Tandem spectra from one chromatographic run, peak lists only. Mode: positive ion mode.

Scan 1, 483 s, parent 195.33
strong (>30%): 135.25 195.33 177.30 119.20 93.16 107.19 121.18 159.27 135.21 81.15
medium (5-30%): 79.13 121.22 137.23 133.23 149.28 67.12 114.08 132.11

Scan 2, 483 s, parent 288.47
strong (>30%): 239.36 221.34 193.31 203.31
medium (5-30%): 175.29 133.23 179.28 157.26 238.35 288.52 137.20 288.48 271.42 161.26 256.35 253.39

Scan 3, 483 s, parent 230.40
strong (>30%): 114.20 199.15
medium (5-30%): 146.26 195.33 69.14 57.13 129.22 177.30
weak (<5%): 230.42

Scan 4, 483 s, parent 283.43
strong (>30%): 223.35 123.20 181.27 163.24 107.19 205.33 283.52 191.26 265.41 251.36 223.32 225.34 251.34 191.30 135.21 111.15
medium (5-30%): 69.10

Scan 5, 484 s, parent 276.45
strong (>30%): 163.27 276.47 209.32 241.38 195.33 135.25 125.18 111.15
medium (5-30%): 145.24 167.24 217.30 276.43 121.22 199.29 191.30 181.30

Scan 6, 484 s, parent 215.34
strong (>30%): 137.23 109.21 165.25
medium (5-30%): 95.18 169.29 119.20 67.12 113.17 155.26 129.22 215.32 183.28 97.16 197.31 123.20 81.15

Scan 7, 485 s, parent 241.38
strong (>30%): 205.33 163.27 187.30 125.18 121.18 111.15 169.27 145.25
medium (5-30%): 135.25 241.38 93.16 223.35 79.13 159.27 181.27 121.22

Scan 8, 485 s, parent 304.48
strong (>30%): 237.35 177.27
medium (5-30%): 195.30 163.24 205.29 223.32 304.53 269.41 181.27 121.19 149.24 209.32 238.35 255.38
weak (<5%): 111.15 193.28

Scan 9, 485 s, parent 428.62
strong (>30%): 395.56 363.50 381.53 381.50 335.48 413.59 353.47 303.42 321.45 317.45 349.47 275.40 335.44 377.53 353.51 395.53

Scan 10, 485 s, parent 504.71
strong (>30%): 504.83 437.58 409.55 469.64 455.61 437.61 377.50 423.55 504.80 110.21
medium (5-30%): 405.52 419.55 504.76 391.53 469.67 504.72 419.59 359.51

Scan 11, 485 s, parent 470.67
strong (>30%): 437.61 423.58 405.56 377.53 345.48 455.64 423.55 391.53 359.50 363.50 437.58 327.45 373.50 395.53 377.50 409.59
medium (5-30%): 437.65

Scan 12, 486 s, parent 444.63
strong (>30%): 379.51 397.54 351.49 411.57 319.43 361.56 365.48 291.41 337.46 273.38 347.46 369.52 333.46 181.30 379.59 259.35

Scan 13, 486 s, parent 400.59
strong (>30%): 365.52 351.49 333.46 305.44 383.55 287.41 323.47 323.43 337.50 273.38 291.41 351.46 383.51 259.39 245.36 305.40
medium (5-30%): 400.68 231.29

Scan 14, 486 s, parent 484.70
strong (>30%): 449.63 435.60 417.57 467.65 389.55 371.52 449.66 435.56 375.52 431.60 403.54 357.49 417.60 407.57 385.51
medium (5-30%): 343.49 399.54 403.57

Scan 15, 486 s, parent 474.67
strong (>30%): 407.57 407.54 425.57 439.60 379.51 439.63 365.48 425.60 421.60 347.46 329.46 389.54 397.54 361.49 319.43 457.62
medium (5-30%): 474.76 457.66

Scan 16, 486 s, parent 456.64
strong (>30%): 407.54 421.60 421.57 456.69 439.60 389.55 407.57 361.49 439.63 361.52 389.51 403.57 379.51 393.54 301.41 329.43 347.46
medium (5-30%): 456.80

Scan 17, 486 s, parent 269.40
strong (>30%): 237.35 177.27 163.24 195.29 191.30 121.18 269.40 153.24 209.32 135.21
medium (5-30%): 149.24 219.32 131.22 205.29 159.24 209.29 115.15 177.23

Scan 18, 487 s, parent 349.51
strong (>30%): 320.43 278.38 292.41 246.32 231.33 245.36 335.48 273.38 291.41 259.35 213.30 319.43 259.39 273.42
medium (5-30%): 203.31 333.50

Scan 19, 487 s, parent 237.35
strong (>30%): 177.27 163.24
medium (5-30%): 237.35 135.21 159.24 121.18 205.29 149.24 131.22 105.17 237.38 123.20 107.19 191.30 163.27 193.28 177.23 55.07

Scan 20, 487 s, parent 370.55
strong (>30%): 370.63 165.25 197.31 321.45 353.51 293.43 275.40 335.48 261.37 338.50 370.55
medium (5-30%): 279.40 125.18 307.46 303.42 157.24

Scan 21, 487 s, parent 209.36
strong (>30%): 109.21
medium (5-30%): 67.12 149.28 191.33 69.14 107.19 121.22 149.24 81.15 93.16 85.04 209.36 71.12 127.24 173.30
weak (<5%): 151.26 135.21

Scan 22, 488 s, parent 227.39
strong (>30%): 109.21
medium (5-30%): 149.28 133.23 121.22 191.33 107.19 127.24 93.16 173.30 71.12 195.29 149.24 209.36 69.14 67.12 167.27

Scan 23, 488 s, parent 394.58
strong (>30%): 377.53 345.48 317.45 394.58 359.50 394.54 285.39 257.37 363.50 303.42 299.42 271.40 331.48 335.48 243.34 362.52
medium (5-30%): 394.69 285.36

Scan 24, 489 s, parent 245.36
strong (>30%): 245.45 245.36
medium (5-30%): 107.19 185.28 232.29 157.26 245.40 171.29 153.24 245.32 173.55 171.25 199.31 135.21 167.27 157.22 203.31

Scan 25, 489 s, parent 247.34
strong (>30%): 215.29
medium (5-30%): 187.30 247.38 187.26 247.46 206.39 247.34 173.27 159.27 145.24 159.24 229.35 233.29 131.22 127.20 247.41 247.39
weak (<5%): 146.85

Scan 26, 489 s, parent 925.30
strong (>30%): 173.54
medium (5-30%): 173.55 439.59 465.63 449.88 370.95 250.43 302.55 306.23 360.71 159.08 264.52 202.83 205.74 146.43 167.32 116.79 136.44

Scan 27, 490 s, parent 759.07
strong (>30%): 173.54 759.21 759.08
medium (5-30%): 705.98 419.59 270.59 423.31 259.35 308.42 245.32 392.22 278.67 204.57 223.32 222.68 182.95 127.16 212.49

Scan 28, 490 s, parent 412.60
strong (>30%): 363.50 395.56 377.53 335.48 345.48 317.45 303.42 285.39 412.61 257.37 349.51 289.43 271.40 275.40 363.47 299.42
medium (5-30%): 412.72 412.66

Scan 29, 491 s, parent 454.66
strong (>30%): 405.56 419.59 437.61 387.53 359.51 454.66 345.48 377.53 391.56 299.42 327.45 341.48 419.62 437.58 313.45 317.45
medium (5-30%): 373.53 437.65

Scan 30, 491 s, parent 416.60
strong (>30%): 367.50 349.47 381.53 321.45 289.39 339.48 399.56 307.42 261.37 416.69 335.44 353.51 317.42 303.42 279.40 293.43
medium (5-30%): 247.34 416.66

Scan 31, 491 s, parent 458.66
strong (>30%): 409.56 423.58 391.53 363.50 441.61 331.45 381.53 349.47 423.62 303.42 377.50 395.56
medium (5-30%): 345.48 391.56 405.56 377.53 458.74 458.66

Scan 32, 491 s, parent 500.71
strong (>30%): 465.64 451.61 433.58 465.67 405.56 373.50 433.61 391.53 451.64 419.55 345.48 483.67 447.64 466.64 419.59 423.58 415.59 452.61

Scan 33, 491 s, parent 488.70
strong (>30%): 488.79 421.57 439.60 453.62 393.54 421.60 379.51 407.54 110.21 361.49
medium (5-30%): 389.51 375.52 333.46 453.66 411.57 329.43 471.65 403.57

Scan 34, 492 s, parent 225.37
strong (>30%): 225.37 109.21 197.35 121.22 165.25 119.20 107.19 95.18 105.17 193.28 93.16 57.09 123.20 85.04 81.15 67.12 161.29
medium (5-30%): 118.10

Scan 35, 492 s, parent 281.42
strong (>30%): 192.29 139.21 163.24 191.26 205.33 223.35 107.19 205.29 251.34 251.38 135.21 191.30 223.32 97.16
medium (5-30%): 177.27 93.16 206.26

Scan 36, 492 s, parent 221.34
strong (>30%): 189.24 221.34 161.26 175.29
medium (5-30%): 193.31 123.20 105.17 133.23 180.32 119.20 203.31 221.29 161.22 120.20 221.30 133.20 147.23 179.21

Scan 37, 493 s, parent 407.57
strong (>30%): 143.26 407.73 407.57 407.54
medium (5-30%): 391.56 84.16 329.46 375.52 114.20 373.53 269.38 173.54 357.49 347.49 315.44 287.41 255.35

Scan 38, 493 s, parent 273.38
strong (>30%): 205.33 195.33 177.30 121.18 135.21 187.30 223.35 135.25 159.27 273.38 163.24 213.30 107.19 195.29 93.16 273.42
medium (5-30%): 175.19 215.26

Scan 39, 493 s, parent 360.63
strong (>30%): 360.63 187.32 173.29 311.42 160.29 283.40
medium (5-30%): 293.43 265.37 155.26 225.37 142.26 251.34 325.45 246.41 205.29 173.55

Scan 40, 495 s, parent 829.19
strong (>30%): 173.55
medium (5-30%): 173.54 829.23 360.63 472.37 133.20 357.09 405.55 151.23 355.49 203.33 239.44 129.20 148.21 115.15 122.97 102.31 122.42

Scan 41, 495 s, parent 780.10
strong (>30%): 173.55
medium (5-30%): 173.54 354.69 147.23 281.03 353.29 115.15 362.02 287.41 135.37 150.44 127.34 117.49 118.11 107.16 91.51 85.62 89.15

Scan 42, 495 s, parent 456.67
strong (>30%): 421.60 407.57 389.55 439.63 407.54 361.52 439.60 361.49 421.57 379.51 329.46 389.51 347.46 403.57 343.49 347.49
medium (5-30%): 456.68 456.73

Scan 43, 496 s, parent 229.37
strong (>30%): 147.26 229.37 165.29 81.15
medium (5-30%): 175.29 157.26 119.20 123.24 211.34 105.17 91.14 121.22 67.12 133.23 193.31 97.16 55.07

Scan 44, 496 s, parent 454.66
strong (>30%): 405.56 437.61 419.59 387.53 377.53 359.50 345.48 391.56 327.45 454.66 423.58 341.48 299.42
medium (5-30%): 313.45 363.50 419.62 373.53 437.65

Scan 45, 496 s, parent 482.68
strong (>30%): 433.58 447.64 465.64 447.61 465.67 415.59 415.55 405.56 433.62 387.53 387.56 482.68 419.59 373.50 369.54 327.45 397.56 345.48

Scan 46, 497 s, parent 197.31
strong (>30%): 119.20 137.23 91.14
medium (5-30%): 165.25 147.23 93.16 123.20 109.21 95.18 197.31 67.12 105.17

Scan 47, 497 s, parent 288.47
strong (>30%): 193.31 239.36 175.29 221.34
medium (5-30%): 133.23 203.31 257.39 271.42 157.26 288.52 121.22 125.18 253.39 93.16 91.14 147.26 123.17

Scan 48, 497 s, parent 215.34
strong (>30%): 119.20 137.23 165.25
medium (5-30%): 201.31 91.14 95.18 147.23 109.21 93.16 67.12 197.31 101.12
weak (<5%): 123.20 183.28

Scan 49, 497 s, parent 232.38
strong (>30%): 119.20 137.23 165.25 201.31 232.44 197.31
medium (5-30%): 215.34 183.28 147.23 95.18 109.21 91.14 93.16 155.26 101.12 123.20 67.12

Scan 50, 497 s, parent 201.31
strong (>30%): 119.20 137.23 201.31 95.18 91.14
medium (5-30%): 109.21 93.16 67.12 147.23 101.12 165.25 183.28 123.20 55.07 155.26

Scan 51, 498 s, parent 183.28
strong (>30%): 119.20 137.23 91.14 95.18 123.20 93.16 67.12 109.21
medium (5-30%): 165.25 183.28 114.08 173.54 147.23 81.15 109.17 55.07 155.14 151.23

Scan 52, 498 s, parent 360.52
strong (>30%): 360.63 173.29 187.32
medium (5-30%): 160.29 155.26 246.41 142.26 109.21 360.61 293.43 228.39 261.37 311.42 225.37 149.21 196.33

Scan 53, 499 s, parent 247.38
strong (>30%): 247.46
medium (5-30%): 247.38 187.30 247.49 71.12 159.24 187.26 190.33 173.27 247.34 173.54 159.27 113.17 229.35 95.14 131.22
weak (<5%): 109.14 81.11

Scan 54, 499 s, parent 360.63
strong (>30%): 360.63 155.26 173.29 187.32 311.42 160.29 283.40
medium (5-30%): 265.37 360.57 293.43 251.34 261.37 293.39 205.29 301.44 109.21

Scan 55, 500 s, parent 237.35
strong (>30%): 219.41 194.29 177.27 135.21 149.24 237.35
medium (5-30%): 163.24 237.38 131.22 205.29 177.30 209.32 107.19 237.34 93.16 121.22 177.23 205.25

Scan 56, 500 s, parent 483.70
strong (>30%): 483.80
medium (5-30%): 449.63 435.60 467.65 417.57 389.55 357.49 173.54 435.56 375.52 403.54
weak (<5%): 449.59 467.62 449.66 407.57 371.52 343.49 329.46

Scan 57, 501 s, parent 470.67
strong (>30%): 437.61 405.56 423.58 377.53 455.64 345.48 363.50 359.50 395.56 391.53 373.50 419.59 327.45 331.45 317.45 438.62

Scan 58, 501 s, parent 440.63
strong (>30%): 391.53 423.58 405.56 440.72 405.59 345.48 373.50 363.50 423.62 391.56 408.57 331.45 440.63 373.54 377.53 313.42 303.42

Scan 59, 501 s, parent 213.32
strong (>30%): 181.27 153.24 135.21 139.21 93.16
medium (5-30%): 111.19 107.19 109.21 67.12 117.19 163.24 111.15 79.13 199.29 91.14 125.18 55.07

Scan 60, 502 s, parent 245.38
strong (>30%): 181.27 135.21 153.24
medium (5-30%): 93.16 139.21 199.29 107.19 213.32 163.24 245.36 109.21 67.12 117.19 111.19
weak (<5%): 119.20 91.14

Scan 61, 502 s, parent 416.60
strong (>30%): 351.49 383.55 323.47 369.48 369.52 319.43 291.41 309.44 337.46 277.38 245.36 273.38 323.43 341.46 201.31 291.37

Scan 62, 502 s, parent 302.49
strong (>30%): 235.37 95.14 217.34 99.14 267.42
medium (5-30%): 177.27 302.51 175.29 189.31 149.24 302.53 253.36 207.34 171.29 209.32 207.31

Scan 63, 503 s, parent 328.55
strong (>30%): 328.55 215.38
medium (5-30%): 279.40 251.38 233.35 200.34 191.30 311.46 293.43 328.59 219.32 261.37 205.33 297.43 191.26 237.35 237.27 205.25

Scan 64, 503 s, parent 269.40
strong (>30%): 209.29 237.35 237.31 209.32 177.27 149.24 191.30 135.21 107.19 251.41 233.38 131.22 195.29 149.21 93.16 105.17
medium (5-30%): 177.23 181.23

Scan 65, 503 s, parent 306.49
strong (>30%): 239.36 207.31 211.34
medium (5-30%): 179.28 133.23 225.34 161.26 189.30 189.28 125.22 113.14 289.45 85.11 203.33 97.20 151.26 257.39 153.24

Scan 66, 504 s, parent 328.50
strong (>30%): 328.55
medium (5-30%): 215.38 279.40 311.46 293.43 251.38 233.35 219.32 191.30 200.34 328.59 261.37 237.35 205.33 265.41 177.27
weak (<5%): 265.33 177.23

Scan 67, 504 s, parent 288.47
strong (>30%): 239.36
medium (5-30%): 121.22 203.31 221.34 193.31 175.29 179.28 111.15 211.34 137.20 101.12 133.23 157.26
weak (<5%): 185.28 123.20 109.17 207.31 85.11

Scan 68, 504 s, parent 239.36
strong (>30%): 239.37 207.31 179.28 161.26 123.17 175.29
medium (5-30%): 121.22 193.31 203.31 111.15 133.23 137.20 221.34 95.14 123.20 93.16 119.20 55.07

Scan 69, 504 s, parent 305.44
strong (>30%): 239.36 207.31 305.48 245.36 305.44 161.26 305.53 185.28 189.28 157.26 179.28 133.23 217.34 287.45 199.31
medium (5-30%): 211.34 85.11

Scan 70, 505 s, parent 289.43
strong (>30%): 240.37 207.31 239.36 179.28 211.34 133.23
medium (5-30%): 289.43 161.26 229.35 125.22 97.20 225.34 204.31 194.32 189.28 222.34 113.14 85.11

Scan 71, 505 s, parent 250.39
strong (>30%): 250.39 190.31
medium (5-30%): 97.16 162.25 191.32 69.14 162.29 176.28 134.23
weak (<5%): 172.28 148.26 94.16 182.23 250.36 209.32 190.27 57.09

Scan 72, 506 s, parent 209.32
strong (>30%): 149.24 85.04 209.41 93.16 209.32 177.27 121.22 107.19
medium (5-30%): 168.30 95.14 131.22 109.21 135.21 135.25 103.07 57.09 191.33 121.18

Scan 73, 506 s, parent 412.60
strong (>30%): 395.56 363.50 377.53 317.45 345.48 335.48 303.42 349.51 257.37 412.73 381.53 275.40 289.43 285.39
medium (5-30%): 412.61 299.42 395.53 412.69

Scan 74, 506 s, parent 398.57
strong (>30%): 349.47 381.53 303.42 321.45 289.39 363.50 363.54 331.45 261.37 335.48 275.40 349.51 307.42 243.34 381.57 331.48

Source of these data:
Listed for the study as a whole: Synechococcus, environmental samples
Mass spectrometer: Orbitrap ID-X
Study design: Interlaboratory comparison of LC-MS analysis of marine dissolved organic matter and algal extracts. Samples include algal extracts (A), a mixture (M), and dilutions/mixtures thereof, with blanks and QC mixes measured in triplicate in positive mode.
Preparation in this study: Solid-phase extraction (PPL) of marine DOM and algal extracts; LC-MS/MS on Orbitrap ID-X, positive mode, data-dependent MS2.
Extract: PPL solid-phase extraction
Method: Orbitrap ID-X, positive mode, MS2
Study: DOM Interlab-LCMS 2021 - lab13
